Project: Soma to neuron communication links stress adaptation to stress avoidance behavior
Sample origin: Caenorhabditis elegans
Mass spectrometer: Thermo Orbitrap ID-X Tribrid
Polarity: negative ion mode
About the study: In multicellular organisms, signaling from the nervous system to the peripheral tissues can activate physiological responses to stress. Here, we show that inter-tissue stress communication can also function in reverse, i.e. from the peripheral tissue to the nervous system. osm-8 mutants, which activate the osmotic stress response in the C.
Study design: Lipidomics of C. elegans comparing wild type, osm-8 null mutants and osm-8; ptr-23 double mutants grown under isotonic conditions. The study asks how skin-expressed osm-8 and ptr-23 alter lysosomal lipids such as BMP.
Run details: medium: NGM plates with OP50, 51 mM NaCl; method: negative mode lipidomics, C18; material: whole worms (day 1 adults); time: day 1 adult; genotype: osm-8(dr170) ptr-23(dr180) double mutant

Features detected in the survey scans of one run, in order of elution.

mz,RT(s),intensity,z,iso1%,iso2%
574.3125,234,8.9e4,-,-,-
583.4580,234,8.6e4,-,-,-
555.3536,234,6.8e4,-,-,-
475.2904,234,5.6e4,-,-,-
594.3413,234,5.5e4,-,-,-
894.5485,234,5.5e4,-,-,-
419.2648,234,5.1e4,-,-,-
509.4208,236,1.7e5,-,-,-
439.1828,236,1.3e5,-,-,-
860.4914,236,1.2e5,-,-,-
718.4295,236,9.2e4,-,-,-
911.5474,236,8.5e4,-,-,-
527.3588,236,8.1e4,-,-,-
517.3017,236,6.0e4,-,-,-
892.4814,236,5.5e4,-,-,-
421.2442,236,5.1e4,-,-,-
579.4630,236,4.9e4,-,-,-
258.1427,236,4.4e4,-,-,-
399.3477,236,4.2e4,-,-,-
341.3059,237,1.1e5,-,-,-
674.4035,237,9.8e4,-,-,-
902.5391,237,9.3e4,-,-,-
634.3726,237,9.3e4,-,-,-
553.4472,237,9.1e4,-,-,-
916.5557,237,7.8e4,-,-,-
443.3011,237,7.0e4,-,-,-
397.2592,237,5.3e4,-,-,-
672.3879,237,4.2e4,-,-,-
313.0784,239,2.0e5,-,-,-
327.2903,239,1.2e5,-,-,-
876.4859,239,7.8e4,-,-,-
300.1533,239,4.6e4,-,-,-
431.3163,240,3.6e5,-,-,-
384.3117,240,2.5e5,-,-,-
463.3275,240,1.9e5,-,-,-
630.3773,240,1.5e5,-,-,-
425.3634,240,1.3e5,-,-,-
842.4814,240,1.1e5,1,57,-
491.3373,240,1.1e5,-,-,-
469.3169,240,1.1e5,-,-,-
827.4899,240,6.6e4,-,-,-
502.1295,240,6.6e4,-,-,-
905.5583,240,6.5e4,-,-,-
501.3066,240,5.9e4,-,-,-
506.3250,242,2.1e5,-,-,-
335.2203,242,1.6e5,-,-,-
608.3934,242,1.4e5,-,-,-
758.4607,242,1.1e5,-,-,-
561.0954,242,1.0e5,-,-,-
680.4130,242,9.6e4,-,-,-
736.4405,242,7.7e4,-,-,-
890.5397,242,7.2e4,-,-,-
583.1890,242,6.1e4,-,-,-
597.4736,242,5.9e4,-,-,-
497.3481,242,5.5e4,-,-,-
611.4890,242,4.4e4,-,-,-
435.1513,243,2.9e5,-,-,-
450.2988,243,2.6e5,-,-,-
928.5544,243,2.2e5,-,-,-
455.3165,243,1.9e5,1,46,-
507.4051,243,5.6e4,-,-,-
545.2603,243,5.2e4,-,-,-
543.2808,243,4.6e4,-,-,-
345.1188,243,4.3e4,-,-,-
359.1529,245,1.9e5,-,-,-
666.3985,245,1.9e5,-,-,-
784.4763,245,1.3e5,1,51,-
259.2430,245,1.1e5,-,-,-
772.4765,245,8.9e4,-,-,-
402.3221,245,8.6e4,-,-,-
861.4954,245,6.7e4,-,-,-
491.2130,245,5.2e4,-,-,-
334.1587,245,5.2e4,-,-,-
452.3145,246,2.3e5,-,-,-
910.5439,246,2.3e5,-,-,-
433.3167,246,1.9e5,-,-,-
429.3219,246,1.5e5,-,-,-
481.4260,246,1.2e5,-,-,-
477.3218,246,7.8e4,-,-,-
541.3743,246,7.8e4,-,-,-
360.1924,246,7.8e4,-,-,-
499.3273,246,5.6e4,-,-,-
531.2445,246,5.1e4,-,-,-
845.5000,246,4.9e4,-,-,-
313.2747,248,1.9e5,-,-,-
457.2957,248,1.3e5,-,-,-
569.3692,248,1.2e5,-,-,-
734.4608,248,8.8e4,-,-,-
752.4709,248,8.0e4,-,-,-
759.4651,248,7.6e4,-,-,-
456.3774,248,6.8e4,-,-,-
510.4243,248,6.3e4,-,-,-
931.5731,248,6.3e4,-,-,-
495.4416,248,5.1e4,-,-,-
413.2541,248,5.1e4,-,-,-
471.3325,248,5.1e4,-,-,-
353.1966,248,4.9e4,-,-,-
383.3527,248,4.3e4,-,-,-
506.3248,249,1.8e5,-,-,-
501.1287,249,1.7e5,-,-,-
578.3463,249,6.9e4,-,-,-
299.0263,249,6.5e4,-,-,-
587.1478,249,5.8e4,-,-,-
874.5440,251,9.2e4,-,-,-
525.4522,251,5.4e4,-,-,-
473.2746,251,5.2e4,-,-,-
383.2072,251,4.9e4,-,-,-
431.2646,251,4.6e4,-,-,-
296.2675,251,4.3e4,-,-,-
457.3167,251,4.2e4,-,-,-
916.5319,252,3.0e5,1,50,-
569.1369,252,1.8e5,1,41,26
826.4870,252,1.1e5,-,-,-
904.5549,252,1.1e5,1,47,-
426.2317,252,1.0e5,-,-,-
808.4764,252,1.0e5,-,-,-
930.5689,252,9.7e4,-,-,-
323.2203,252,8.1e4,-,-,-
545.3693,252,7.5e4,-,-,-
457.2803,252,6.6e4,-,-,-
311.1134,252,5.4e4,-,-,-
958.5645,252,4.8e4,-,-,-
625.5046,252,4.5e4,-,-,-
339.2538,252,4.4e4,-,-,-
535.3122,252,4.3e4,-,-,-
609.5096,254,8.8e4,-,-,-
561.2915,254,6.4e4,-,-,-
403.1605,254,6.3e4,-,-,-
419.2647,254,6.2e4,-,-,-
535.4365,254,5.8e4,-,-,-
551.4676,254,5.7e4,-,-,-
393.2127,254,5.3e4,-,-,-
872.5643,254,5.3e4,-,-,-
441.2126,254,5.2e4,-,-,-
441.2492,254,5.0e4,-,-,-
844.4970,255,1.1e5,1,43,-
918.5717,255,8.2e4,-,-,-
618.3773,255,8.0e4,-,-,-
760.4763,255,7.2e4,-,-,-
523.4365,255,6.1e4,-,-,-
465.1982,257,3.1e5,-,-,-
398.2334,257,2.9e5,-,-,-
293.0700,257,2.3e5,-,-,-
604.3618,257,1.5e5,-,-,-
447.1871,257,7.5e4,-,-,-
862.5444,257,5.6e4,-,-,-
455.2646,257,5.3e4,-,-,-
892.5327,258,1.1e5,1,64,-
886.5442,258,9.2e4,1,50,-
802.4866,258,8.0e4,-,-,-
854.5178,258,8.0e4,-,-,-
620.3564,258,6.8e4,-,-,-
547.3124,258,5.6e4,-,-,-
888.5591,260,1.0e5,1,51,-
706.4296,260,8.9e4,-,-,-
396.3479,260,6.6e4,-,-,-
255.2408,260,6.5e4,-,-,-
459.1869,260,4.6e4,-,-,-
545.2965,260,4.3e4,-,-,-
606.3775,261,1.7e5,-,-,-
479.4103,261,1.0e5,-,-,-
650.4032,261,8.6e4,-,-,-
898.5441,261,8.1e4,-,-,-
346.2595,261,4.6e4,-,-,-
421.3438,263,2.4e5,-,-,-
695.3115,263,2.1e5,-,-,-
409.3684,263,8.2e4,-,-,-
418.2161,263,5.5e4,-,-,-
933.5882,263,5.3e4,-,-,-
341.1236,263,4.8e4,-,-,-
818.5179,263,4.5e4,-,-,-
575.3434,263,4.4e4,-,-,-
359.1532,264,2.6e5,-,-,-
584.2203,264,1.0e5,-,-,-
796.4762,264,9.3e4,1,45,-
563.2350,264,7.2e4,-,-,-
900.5605,264,5.9e4,-,-,-
748.5184,264,4.9e4,-,-,-
494.3249,266,2.8e5,-,-,-
349.1864,266,5.8e4,-,-,-
473.2026,266,4.3e4,-,-,-
932.5854,267,8.0e4,-,-,-
459.2421,267,7.5e4,-,-,-
513.3430,267,6.4e4,-,-,-
401.2542,267,6.3e4,-,-,-
894.5489,269,3.4e5,1,56,-
546.3173,269,1.3e5,-,-,-
919.5513,269,1.2e5,-,-,-
432.3327,269,1.0e5,-,-,-
880.5332,269,6.5e4,-,-,-
882.5481,269,5.6e4,-,-,-
457.3168,269,5.4e4,-,-,-
831.5210,269,5.3e4,-,-,-
916.5549,269,5.3e4,-,-,-
943.5734,269,5.2e4,-,-,-
607.4940,269,5.1e4,-,-,-
353.1967,269,4.5e4,-,-,-
358.1950,269,4.3e4,-,-,-
493.2474,271,1.8e5,-,-,-
644.3930,271,1.3e5,-,-,-
433.2263,271,7.1e4,-,-,-
844.5333,271,6.7e4,-,-,-
483.3323,271,6.4e4,-,-,-
415.2698,271,5.5e4,-,-,-
529.2652,271,5.4e4,-,-,-
416.2369,271,5.1e4,-,-,-
288.9980,271,4.8e4,-,-,-
605.2811,271,4.3e4,-,-,-
367.2276,272,2.8e5,1,27,-
293.0701,272,1.4e5,-,-,-
327.2905,272,5.1e4,-,-,-
890.5392,272,4.5e4,-,-,-
465.1984,274,1.3e5,-,-,-
798.4918,274,1.1e5,-,-,-
914.5735,274,9.4e4,-,-,-
383.1708,274,8.0e4,-,-,-
551.3074,274,6.7e4,-,-,-
545.2602,274,5.1e4,-,-,-
393.2127,274,4.4e4,-,-,-
559.3121,274,4.2e4,-,-,-
523.4729,275,1.0e5,-,-,-
842.5179,275,9.8e4,-,-,-
267.2219,275,9.3e4,-,-,-
860.5643,275,9.0e4,1,57,-
499.3637,275,7.0e4,-,-,-
577.2864,275,5.2e4,-,-,-
545.2968,275,5.0e4,-,-,-
581.4785,275,4.7e4,-,-,-
790.4868,275,4.6e4,-,-,-
515.3223,275,4.6e4,-,-,-
427.2696,275,4.4e4,-,-,-
876.5603,277,1.9e5,1,57,-
918.5478,277,1.6e5,-,-,-
868.5334,277,8.2e4,-,-,-
604.3623,277,7.0e4,-,-,-
310.2023,277,6.9e4,-,-,-
900.5373,277,6.6e4,-,-,-
525.2195,277,5.1e4,-,-,-
476.2579,277,4.5e4,-,-,-
814.5227,277,4.3e4,-,-,-
419.1797,278,1.5e5,-,-,-
497.4209,278,1.3e5,1,42,-
912.5595,278,1.2e5,1,69,-
403.3062,278,1.2e5,-,-,-
929.5581,278,1.2e5,-,-,-
800.5075,278,5.8e4,-,-,-
583.3848,278,5.8e4,-,-,-
487.2909,278,5.5e4,-,-,-
353.2694,278,5.1e4,-,-,-
441.2493,278,4.7e4,-,-,-
501.2337,278,4.4e4,-,-,-
549.2551,278,4.4e4,-,-,-
507.2809,278,4.3e4,-,-,-
437.3633,278,4.2e4,-,-,-
577.2329,280,1.9e5,1,43,-
870.5488,280,1.2e5,1,65,-
643.1556,280,1.1e5,1,49,-
340.2936,280,5.4e4,-,-,-
943.3728,281,2.8e5,1,57,-
764.5132,281,2.0e5,-,-,-
515.1263,281,1.3e5,-,-,-
541.3693,281,8.5e4,-,-,-
297.0471,281,8.4e4,-,-,-
590.3827,281,7.5e4,-,-,-
277.1809,281,5.3e4,-,-,-
832.5336,283,7.7e4,-,-,-
911.5472,283,5.4e4,-,-,-
304.2361,284,7.7e4,-,-,-
509.2602,284,4.4e4,-,-,-
435.1512,286,1.6e5,-,-,-
503.2137,287,1.5e5,-,-,-
876.5376,287,9.2e4,-,-,-
369.3369,287,7.6e4,-,-,-
859.5526,287,6.9e4,-,-,-
424.3247,287,6.9e4,-,-,-
453.3946,289,2.4e5,-,-,-
413.1814,289,1.0e5,-,-,-
399.1657,289,8.4e4,-,-,-
285.9997,289,5.8e4,-,-,-
431.1930,290,2.4e5,1,38,-
361.2227,290,1.3e5,-,-,-
942.5698,290,1.1e5,-,-,-
359.1344,290,1.1e5,-,-,-
281.1392,290,1.0e5,-,-,-
487.2182,290,8.2e4,-,-,-
301.0928,290,7.0e4,-,-,-
436.1817,290,6.4e4,-,-,-
331.2641,290,5.6e4,-,-,-
455.2647,290,4.9e4,-,-,-
419.2386,292,3.5e5,1,33,-
387.2021,292,2.7e5,-,-,-
431.2283,292,2.6e5,-,-,-
856.5335,292,2.2e5,1,49,-
303.1083,292,2.1e5,-,-,-
484.2128,292,2.1e5,-,-,-
291.1449,292,1.8e5,-,-,-
891.5781,292,1.6e5,-,-,-
430.1131,292,1.6e5,-,-,-
417.2490,292,1.5e5,-,-,-
303.1812,292,1.5e5,-,-,-
399.2020,292,1.5e5,-,-,-
325.1291,292,1.4e5,-,-,-
277.1292,292,1.4e5,-,-,-
289.1656,292,1.2e5,-,-,-
285.0980,292,1.2e5,-,-,-
531.2807,292,1.1e5,-,-,-
297.1708,292,1.1e5,-,-,-
475.2907,292,1.1e5,-,-,-
373.2228,292,1.0e5,-,-,-
451.2181,292,1.0e5,-,-,-
332.1431,292,9.9e4,-,-,-
274.1377,292,9.9e4,-,-,-
429.2490,292,9.7e4,-,-,-
921.5681,292,9.6e4,-,-,-
390.1846,292,9.2e4,-,-,-
385.1501,292,8.8e4,-,-,-
471.3323,292,8.8e4,-,-,-
427.1969,292,8.6e4,-,-,-
339.1446,292,8.4e4,-,-,-
311.1136,292,8.3e4,-,-,-
341.1236,292,8.3e4,-,-,-
575.3070,292,8.0e4,-,-,-
443.1921,292,8.0e4,-,-,-
459.2958,292,7.8e4,-,-,-
497.3843,292,7.0e4,-,-,-
433.1123,293,2.6e5,-,-,-
401.2177,293,2.5e5,-,-,-
303.1448,293,2.0e5,-,-,-
429.2125,293,2.0e5,-,-,-
341.2330,293,1.8e5,-,-,-
533.4547,293,1.7e5,-,-,-
257.1755,293,1.7e5,-,-,-
814.4862,293,1.7e5,-,-,-
369.2643,293,1.6e5,-,-,-
405.2125,293,1.6e5,-,-,-
379.1969,293,1.5e5,-,-,-
829.5056,293,1.4e5,1,74,-
475.2182,293,1.4e5,-,-,-
493.4257,293,1.4e5,-,-,-
385.2228,293,1.3e5,-,-,-
812.5072,293,1.3e5,-,-,-
828.5021,293,1.3e5,-,-,-
315.1085,293,1.2e5,-,-,-
295.1186,293,1.2e5,-,-,-
435.3144,293,1.0e5,-,-,-
521.2602,293,1.0e5,-,-,-
427.2331,293,9.9e4,-,-,-
437.2388,293,9.4e4,-,-,-
515.2495,293,9.4e4,-,-,-
297.2069,293,9.3e4,-,-,-
561.2915,293,9.2e4,-,-,-
808.4759,293,8.5e4,-,-,-
355.1396,293,7.8e4,-,-,-
816.5006,293,7.7e4,-,-,-
435.2597,293,7.6e4,-,-,-
330.1638,293,6.3e4,-,-,-
577.2328,295,2.2e5,-,-,-
810.4917,295,1.5e5,1,47,-
347.1344,295,1.4e5,-,-,-
401.1814,295,1.4e5,-,-,-
581.1912,295,1.4e5,-,-,-
311.1500,295,1.2e5,-,-,-
641.0903,295,1.0e5,-,-,-
471.2232,295,9.3e4,-,-,-
549.2915,295,8.1e4,-,-,-
437.3996,295,8.1e4,-,-,-
289.0928,295,8.0e4,-,-,-
359.2435,295,5.7e4,-,-,-
315.2175,295,5.6e4,-,-,-
485.3480,295,5.6e4,-,-,-
302.1324,295,4.4e4,-,-,-
281.2373,296,3.7e5,-,-,-
489.3429,296,3.0e5,1,34,-
489.3578,296,6.3e4,-,-,-
437.2026,296,4.6e4,-,-,-
445.2544,298,2.3e5,-,-,-
778.5281,298,2.1e5,-,-,-
890.5744,298,2.1e5,-,-,-
858.5491,298,1.8e5,-,-,-
288.2923,298,1.6e5,-,-,-
461.3301,298,1.5e5,-,-,-
399.3111,298,9.8e4,-,-,-
377.2361,298,9.0e4,-,-,-
383.1709,298,8.6e4,-,-,-
762.4919,298,6.3e4,-,-,-
800.5074,298,5.9e4,-,-,-
545.2602,298,5.1e4,-,-,-
281.2618,300,1.7e5,-,-,-
424.3874,300,1.6e5,-,-,-
874.5787,300,1.2e5,1,58,-
457.2088,300,8.1e4,-,-,-
756.4818,300,7.3e4,-,-,-
832.5338,300,7.2e4,-,-,-
478.3300,301,2.0e5,-,-,-
920.5639,301,1.6e5,-,-,-
772.5123,301,1.1e5,1,36,-
459.1869,301,6.0e4,-,-,-
479.2495,301,5.1e4,-,-,-
846.5489,303,1.0e5,-,-,-
383.2435,303,5.6e4,-,-,-
